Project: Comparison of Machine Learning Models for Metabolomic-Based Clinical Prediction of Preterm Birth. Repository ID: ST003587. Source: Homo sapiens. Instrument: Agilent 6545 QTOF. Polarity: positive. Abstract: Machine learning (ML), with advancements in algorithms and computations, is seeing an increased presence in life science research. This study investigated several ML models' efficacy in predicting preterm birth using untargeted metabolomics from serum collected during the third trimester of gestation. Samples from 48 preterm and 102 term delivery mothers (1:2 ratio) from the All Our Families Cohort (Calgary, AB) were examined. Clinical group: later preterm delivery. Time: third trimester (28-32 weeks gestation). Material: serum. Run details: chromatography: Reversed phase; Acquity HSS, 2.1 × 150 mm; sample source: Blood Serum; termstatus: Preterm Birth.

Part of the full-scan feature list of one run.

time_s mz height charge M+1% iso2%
234 138.091 7.8e2 - - -
234 299.145 7.5e2 - - -
234 250.083 6.2e2 - - -
234 193.047 1.6e3 - - -
234 171.065 6.5e2 - - -
234 256.024 5.0e2 - - -
234 258.205 4.5e2 - - -
235 233.126 1.4e3 - - -
235 330.178 8.7e2 - - -
235 199.058 4.6e2 - - -
235 208.094 1.3e3 - - -
236 144.102 1.3e3 - - -
236 125.107 6.4e2 - - -
236 179.127 5.2e2 - - -
236 125.059 1.7e3 - - -
236 374.203 1.5e3 - - -
236 338.192 7.3e2 - - -
236 125.541 6.8e2 - - -
236 521.295 5.9e2 - - -
236 88.039 5.4e2 - - -
236 280.123 3.6e2 - - -
236 147.041 8.5e2 - - -
236 445.228 7.2e2 1 47 -
236 213.073 5.9e2 - - -
236 97.969 3.7e2 - - -
236 146.056 3.5e2 - - -
237 122.096 1.6e3 - - -
237 289.124 1.1e3 - - -
237 178.083 9.3e2 - - -
237 194.117 8.3e2 - - -
237 344.226 7.1e2 - - -
237 239.125 1.5e3 - - -
237 303.131 4.6e2 - - -
237 327.200 3.9e2 - - -
237 283.114 3.7e2 - - -
237 405.216 3.6e2 - - -
237 256.116 5.5e2 - - -
237 255.170 5.5e2 - - -
237 124.076 4.2e2 - - -
237 409.203 4.1e2 - - -
238 192.063 1.5e3 - - -
238 176.068 1.2e3 - - -
238 182.115 7.5e2 - - -
238 263.074 7.3e2 - - -
238 202.047 1.4e3 - - -
239 404.214 1.3e3 - - -
239 183.100 7.4e2 - - -
239 88.509 3.9e2 - - -
239 269.098 3.6e2 - - -
239 144.081 1.5e3 - - -
239 183.063 9.3e2 - - -
239 499.251 5.7e2 - - -
239 345.177 5.2e2 - - -
239 91.006 3.8e2 - - -
239 515.282 1.9e3 1 28 -
239 478.250 6.7e2 - - -
239 543.277 4.6e2 - - -
239 546.296 3.5e2 - - -
240 285.155 4.8e2 - - -
240 654.345 4.4e2 - - -
240 154.050 4.1e2 - - -
240 299.140 3.9e2 - - -
240 285.129 3.5e2 - - -
240 158.048 2.2e3 2 19 -
240 151.073 1.4e3 - - -
240 137.534 1.4e3 - - -
240 388.219 1.1e3 - - -
240 386.203 9.6e2 - - -
240 589.318 9.5e2 - - -
240 279.039 4.0e2 - - -
240 559.308 6.3e2 - - -
240 305.148 4.2e2 - - -
240 601.318 3.8e2 - - -
240 215.022 3.8e2 - - -
240 427.229 3.7e2 - - -
240 335.156 3.7e2 - - -
241 541.298 1.9e3 - - -
241 113.096 6.6e2 - - -
241 363.161 8.4e2 - - -
241 199.058 5.2e2 - - -
241 529.295 4.0e2 - - -
241 210.044 3.8e2 - - -
241 390.247 1.9e3 1 17 -
241 656.361 1.9e3 1 34 -
241 179.067 9.1e2 - - -
241 88.932 4.1e2 - - -
241 307.162 3.6e2 - - -
241 269.137 3.5e2 - - -
241 212.097 3.5e2 - - -
242 180.100 1.4e3 - - -
242 700.387 7.7e2 - - -
242 253.104 6.0e2 - - -
242 317.155 5.2e2 - - -
242 204.099 4.1e2 - - -
242 255.119 1.3e3 - - -
242 594.324 7.3e2 - - -
242 192.099 5.7e2 - - -
242 207.063 3.6e2 - - -
243 196.058 2.2e3 - - -
243 128.070 5.7e2 - - -
243 130.008 3.8e2 - - -
243 218.039 3.7e2 - - -
243 167.067 1.2e3 - - -
243 190.084 6.8e2 - - -
243 536.270 5.8e2 - - -
243 667.376 3.9e2 - - -
244 524.283 5.9e2 2 42 -
244 213.073 4.7e2 - - -
244 264.156 4.7e2 - - -
244 224.163 4.0e2 - - -
244 463.289 3.8e2 - - -
244 308.688 4.5e2 - - -
244 169.084 3.6e2 - - -
245 260.184 6.7e2 - - -
245 293.184 4.8e2 - - -
245 243.119 1.7e3 - - -
245 366.237 1.7e3 1 20 -
245 100.075 1.1e3 - - -
245 165.048 5.9e2 - - -
245 191.128 3.5e2 - - -
246 275.079 1.2e3 - - -
246 616.368 5.4e2 - - -
246 211.057 3.8e2 - - -
246 632.363 3.7e2 - - -
246 115.041 1.1e3 - - -
246 172.102 9.8e2 - - -
246 414.198 4.4e2 - - -
246 197.115 4.2e2 - - -
246 441.245 6.4e2 - - -
246 257.098 5.0e2 - - -
246 90.008 4.8e2 - - -
246 654.345 4.3e2 - - -
247 259.114 1.1e3 - - -
247 542.300 6.6e2 - - -
247 640.359 5.7e2 - - -
247 316.685 4.2e2 - - -
247 398.203 3.5e2 - - -
247 289.125 8.7e2 - - -
247 215.090 4.5e2 - - -
247 138.055 4.0e2 - - -
247 255.084 1.3e3 - - -
247 211.143 9.6e2 - - -
247 289.151 6.1e2 - - -
248 188.066 6.3e2 - - -
248 202.084 1.4e3 - - -
248 227.125 4.2e2 - - -
249 186.068 1.7e3 - - -
249 160.957 4.5e2 - - -
249 251.124 4.1e2 - - -
249 241.104 1.7e3 - - -
249 163.073 1.1e3 - - -
249 141.090 3.6e2 - - -
250 271.114 9.0e2 - - -
250 201.110 7.8e2 - - -
250 345.196 5.5e2 - - -
250 189.050 3.9e2 - - -
250 371.226 3.5e2 - - -
250 152.036 8.2e2 - - -
250 200.164 5.2e2 - - -
250 221.128 4.7e2 - - -
251 213.072 9.2e2 - - -
251 446.225 3.6e2 - - -
251 195.062 3.5e2 - - -
251 333.148 8.4e2 - - -
251 202.596 4.7e2 - - -
251 309.081 4.4e2 - - -
251 172.549 3.7e2 - - -
251 160.133 5.5e2 - - -
251 105.033 3.9e2 - - -
251 207.098 3.7e2 - - -
252 372.497 6.0e2 - - -
252 263.052 3.9e2 - - -
252 197.115 6.6e2 - - -
252 550.259 4.2e2 - - -
252 291.167 9.4e2 - - -
253 116.550 7.6e2 - - -
253 117.091 4.6e2 - - -
253 345.177 3.9e2 - - -
253 193.143 1.9e3 - - -
253 213.012 9.5e2 - - -
253 350.205 8.1e2 - - -
253 136.562 6.1e2 - - -
253 407.187 6.3e2 - - -
253 345.082 4.8e2 - - -
254 362.240 1.8e3 1 21 -
254 269.135 1.3e3 - - -
254 614.780 1.9e3 2 59 -
254 311.885 1.2e3 - - -
254 402.862 9.5e2 3 62 -
254 312.136 9.1e2 - - -
254 622.762 6.8e2 2 65 -
254 364.222 6.5e2 - - -
254 287.145 6.5e2 - - -
254 625.772 6.5e2 2 61 -
254 123.080 4.6e2 - - -
255 610.319 3.9e2 - - -
255 504.777 3.7e2 - - -
255 163.083 3.6e2 - - -
255 415.845 1.1e3 3 39 -
255 521.749 9.5e2 2 59 -
